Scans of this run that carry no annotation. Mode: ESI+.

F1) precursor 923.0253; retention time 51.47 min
BEGIN PEAKS
- 111.9736:213
- 146.9849:230
- 226.9478:668
- 229.9245:221
- 236.2460:226
- 291.9464:200
- 309.1948:217
- 321.9277:255
- 328.9655:294
- 330.9701:209
- 339.9441:290
- 351.9677:238
- 368.9380:251
- 388.0856:200
- 408.8586:213
- 412.8810:209
- 426.3422:290
- 453.9486:404
- 459.1977:200
- 462.0826:209
- 471.9485:217
- 488.8312:209
- 525.1714:217
- 545.9565:217
- 565.9691:328
- 589.8162:204
- 604.7639:243
- 629.5566:200
- 638.7938:213
- 677.9731:651
- 702.8995:221
- 734.5137:200
- 784.7339:268
- 789.9769:1000
- 790.9774:209
- 921.0251:243
END PEAKS

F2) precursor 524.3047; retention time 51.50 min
BEGIN PEAKS
- 111.0877:50
- 123.1198:75
- 129.0731:48
- 135.1145:93
- 140.9185:51
- 149.1298:66
- 155.0127:244
- 159.1188:46
- 162.9379:56
- 170.9325:45
- 173.0206:110
- 173.0438:80
- 173.1371:52
- 184.0756:55
- 210.0261:48
- 214.9207:63
- 232.9284:79
- 247.2414:125
- 250.9407:63
- 265.2508:102
- 266.2589:49
- 282.9140:83
- 285.0121:45
- 300.8157:46
- 304.8247:57
- 306.2928:69
- 339.1484:45
- 339.2903:1000
- 339.6723:47
- 340.2944:218
- 341.3064:147
- 344.8744:66
- 352.2863:256
- 353.2864:49
- 355.7446:52
- 443.1617:60
END PEAKS

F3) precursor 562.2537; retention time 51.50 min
BEGIN PEAKS
- 136.9364:171
- 165.0805:91
- 178.0431:68
- 184.0657:123
- 192.9602:249
- 210.9698:111
- 214.9179:136
- 220.9348:102
- 228.9799:68
- 232.9244:113
- 256.1235:68
- 264.2757:167
- 267.9797:95
- 285.9875:74
- 321.2055:186
- 326.0724:78
- 339.2250:172
- 345.0696:124
- 357.2318:81
- 376.8555:78
- 392.0994:69
- 421.9525:76
- 424.1200:90
- 434.8105:68
- 457.2050:535
- 457.7218:72
- 458.2127:189
- 475.2145:1000
- 476.2187:368
- 477.2189:164
- 478.2356:73
- 478.3593:104
- 479.2015:102
- 479.8500:76
- 493.2037:124
- 559.5034:74
END PEAKS

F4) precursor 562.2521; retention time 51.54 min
BEGIN PEAKS
- 118.9284:61
- 136.9318:198
- 139.0870:66
- 140.0054:61
- 158.1947:73
- 158.9258:60
- 211.0042:63
- 214.9257:61
- 220.9411:77
- 238.9758:65
- 243.9193:63
- 264.2686:71
- 282.9038:65
- 313.2171:67
- 315.9410:66
- 319.1920:61
- 321.2093:110
- 365.0948:86
- 368.1978:61
- 371.8275:67
- 401.1714:85
- 415.4144:66
- 419.7906:65
- 432.8087:61
- 457.2036:508
- 458.2038:165
- 463.2148:67
- 473.1765:66
- 475.2135:1000
- 476.2152:203
- 477.2299:172
- 478.3268:91
- 491.9800:68
- 493.2180:67
- 501.3275:84
- 559.5319:92
END PEAKS

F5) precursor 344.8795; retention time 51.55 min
BEGIN PEAKS
- 119.9794:181
- 136.9263:175
- 159.9351:172
- 184.0746:365
- 186.9195:178
- 214.9206:1000
- 215.9175:178
- 226.0517:169
- 232.9300:877
- 240.2343:282
- 246.0075:187
- 247.0950:190
- 248.9206:175
- 250.9372:365
- 257.0843:172
- 259.1877:178
- 266.0931:344
- 280.9036:261
- 285.1019:175
- 294.0978:184
- 298.9223:181
- 299.2352:187
- 301.0997:233
- 306.1085:230
- 310.1097:270
- 311.1138:169
- 313.2068:193
- 329.2183:175
- 342.2426:169
- 343.1538:393
END PEAKS

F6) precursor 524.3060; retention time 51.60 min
BEGIN PEAKS
- 47.9597:56
- 111.1024:58
- 121.1038:64
- 135.1281:83
- 149.1368:87
- 155.0121:234
- 156.0153:53
- 173.0226:201
- 173.0468:54
- 176.9569:60
- 184.0851:82
- 194.2044:55
- 214.9199:92
- 232.9243:61
- 247.2429:76
- 250.9438:55
- 264.2726:97
- 266.2629:78
- 268.2295:61
- 313.2076:68
- 331.0389:72
- 339.2905:1000
- 340.2954:277
- 341.3060:219
- 342.3101:140
- 350.8743:63
- 352.2816:217
- 353.3369:61
- 354.2953:56
- 386.9919:54
- 425.3657:55
- 433.9633:59
- 462.1895:54
- 479.3279:59
- 504.1295:55
- 520.2709:63
END PEAKS

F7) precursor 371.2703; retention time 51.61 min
BEGIN PEAKS
- 136.9332:458
- 140.9215:601
- 169.1391:303
- 186.9268:435
- 206.0682:322
- 212.0162:315
- 214.9186:1000
- 216.9257:315
- 218.9129:482
- 224.9288:369
- 232.9276:524
- 232.9669:351
- 235.1294:357
- 240.0290:423
- 250.9387:708
- 256.0916:315
- 257.1587:315
- 261.9092:345
- 263.1592:387
- 264.2698:613
- 265.2735:369
- 266.1071:375
- 267.0962:363
- 275.0990:310
- 277.0598:351
- 280.1331:369
- 281.1124:315
- 282.0533:351
- 300.1573:327
- 321.9063:363
- 323.2263:548
- 338.2043:351
- 338.8152:327
- 339.2289:387
- 355.2531:310
- 363.8721:339
END PEAKS

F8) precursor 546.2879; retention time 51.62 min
BEGIN PEAKS
- 207.9989:1000
- 214.9161:523
- 229.0239:279
- 253.0333:304
- 288.9251:274
- 296.1163:264
- 335.1614:264
- 339.2916:543
- 341.9849:279
- 348.9996:264
- 350.8894:552
- 361.2928:294
- 363.2831:771
- 365.3270:264
- 412.8514:393
- 430.8660:323
- 433.4829:294
- 441.2383:473
- 442.4859:294
- 450.8041:338
- 450.8421:274
- 454.0142:274
- 457.4865:264
- 459.2515:955
- 480.4744:488
- 481.9361:284
- 489.9794:284
- 498.4915:388
- 498.6042:269
- 499.0042:592
- 500.2866:353
- 503.9196:294
- 528.2613:508
- 529.2623:269
- 543.4302:657
- 544.2870:348
END PEAKS

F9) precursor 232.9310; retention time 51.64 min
BEGIN PEAKS
- 125.9863:259
- 130.0578:194
- 135.0413:159
- 137.0893:147
- 138.0549:174
- 139.0027:171
- 140.9165:477
- 141.0946:165
- 141.9320:156
- 145.9829:159
- 148.9820:179
- 158.9281:718
- 159.0212:147
- 164.0451:147
- 164.1189:203
- 170.0078:224
- 170.9306:350
- 175.1171:221
- 176.1342:150
- 178.9439:332
- 186.9230:444
- 191.0957:150
- 191.9143:159
- 197.0246:174
- 200.1384:162
- 201.9363:171
- 203.1248:197
- 203.1447:150
- 203.9329:147
- 204.9264:276
- 205.0479:156
- 214.9181:1000
- 219.9412:159
- 227.1713:168
- 229.0693:156
- 229.1356:182
END PEAKS

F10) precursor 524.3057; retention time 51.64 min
BEGIN PEAKS
- 135.1181:32
- 137.1289:94
- 139.1082:33
- 149.1398:37
- 149.9860:32
- 155.0127:145
- 158.9410:35
- 161.1378:34
- 163.1778:33
- 173.0213:55
- 182.0990:34
- 216.0717:33
- 232.9328:47
- 235.0851:37
- 246.1449:34
- 247.2517:57
- 260.8872:34
- 264.2526:35
- 265.2519:58
- 282.9091:64
- 285.8701:32
- 306.2802:49
- 339.2907:1000
- 340.2937:169
- 341.3030:139
- 342.3029:35
- 344.8765:34
- 348.7104:32
- 351.2585:36
- 352.2841:143
- 362.2057:34
- 371.7549:37
- 404.8045:33
- 419.4040:34
- 453.2483:41
- 492.2848:34
END PEAKS

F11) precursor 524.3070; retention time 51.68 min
BEGIN PEAKS
- 121.0993:42
- 121.1190:42
- 138.0549:40
- 144.0683:46
- 149.0596:44
- 149.1300:49
- 151.1480:44
- 155.0106:120
- 163.1470:41
- 173.0232:96
- 180.1561:41
- 214.9185:129
- 219.0220:43
- 227.1952:43
- 232.9386:44
- 243.9380:45
- 263.1337:42
- 265.2525:46
- 266.2513:54
- 282.9128:63
- 284.9026:52
- 300.9229:45
- 302.1451:46
- 326.7768:43
- 339.2905:1000
- 340.2958:207
- 341.3032:123
- 348.3691:42
- 352.2832:62
- 353.2821:59
- 354.2947:46
- 377.2806:49
- 386.4700:65
- 401.1800:58
- 423.0768:41
- 521.3378:52
END PEAKS

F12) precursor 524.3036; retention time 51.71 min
BEGIN PEAKS
- 64.9144:52
- 121.1006:86
- 122.0047:49
- 135.1192:50
- 155.0095:308
- 157.1211:56
- 168.9754:51
- 173.0194:105
- 184.0730:141
- 214.9221:74
- 215.1314:47
- 221.1546:51
- 247.2363:103
- 252.1518:51
- 265.2584:97
- 266.2521:69
- 269.1560:47
- 272.0947:51
- 272.1537:57
- 291.8141:47
- 292.9020:54
- 295.2070:70
- 300.9160:51
- 306.2720:51
- 325.9361:52
- 326.1051:55
- 339.2903:1000
- 340.2939:192
- 341.3012:75
- 342.3075:105
- 352.2858:249
- 353.2943:47
- 388.7167:52
- 451.2182:48
- 460.8442:48
- 478.3265:69
END PEAKS

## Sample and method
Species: Homo sapiens
Acquired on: maXis
Study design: Sputum samples from cystic fibrosis patients were collected at a clinic and extracted with organic solvents. The study profiles metabolites in sputum by HPLC-MS, with extracted versus stored sample sets apparently compared.
Preparation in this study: Sputum collected in liquid nitrogen dewar; extracted with ethyl acetate and methanol; 1 hour HPLC run on maXis QTOF.
Method: maXis, HPLC 1 hour
Clinical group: cystic fibrosis
Material: sputum
Study: HPLC CF Sputa Ex v St May 2014 maxis
